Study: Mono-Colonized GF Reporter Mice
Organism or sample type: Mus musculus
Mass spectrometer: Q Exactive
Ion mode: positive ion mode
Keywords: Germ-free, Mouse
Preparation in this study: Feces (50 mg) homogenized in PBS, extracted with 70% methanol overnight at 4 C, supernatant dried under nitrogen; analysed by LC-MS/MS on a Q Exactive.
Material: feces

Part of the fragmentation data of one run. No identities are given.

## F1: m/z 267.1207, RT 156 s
50.9314 3
56.0501 3
73.0286 3
74.9751 3
80.9478 3
84.0809 4
84.0846 3
85.9083 3
107.0856 3
178.0503 7
223.1440 5
243.2308 3
267.1206 100

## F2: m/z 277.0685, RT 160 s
57.9561 4
58.9930 3
72.0811 6
78.9506 4
80.9480 12
86.0965 6
90.9768 5
106.0337 5
113.0037 4
115.0757 5
123.0807 5
133.9943 5
149.0235 5
158.1492 4
277.0681 100

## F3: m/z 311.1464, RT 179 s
50.9018 1
81.0700 2
84.0808 2
88.0477 2
104.9808 2
154.0863 4
168.1017 4
249.1455 5
277.1438 2
293.1357 3
311.1465 100

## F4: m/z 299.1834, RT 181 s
52.9589 6
64.9882 6
70.0654 10
89.0597 22
91.8886 10
107.0492 11
133.0862 16
138.0141 7
140.0706 8
144.0323 7
153.1439 7
212.2243 7
219.1378 12
255.1128 22
265.1064 7
299.1828 100

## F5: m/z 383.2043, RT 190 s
70.0655 14
72.0812 7
84.0808 8
106.0203 7
126.0905 6
145.1018 8
287.8001 8
296.0799 8
357.8586 7
380.4173 8
383.2039 100

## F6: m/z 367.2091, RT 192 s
51.9497 2
60.9387 2
83.0856 2
84.0806 2
86.0028 2
91.8896 4
99.0805 3
109.1011 3
116.9914 2
151.1115 4
179.1773 2
225.8249 3
285.1841 3
349.1979 4
367.2091 100

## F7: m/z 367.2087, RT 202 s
56.0772 5
75.8966 5
81.0700 8
86.0965 7
91.8876 6
91.8901 17
121.1016 7
130.8289 7
188.9117 8
214.0390 7
241.1799 10
287.1992 11
316.0155 7
333.2050 12
367.2093 100
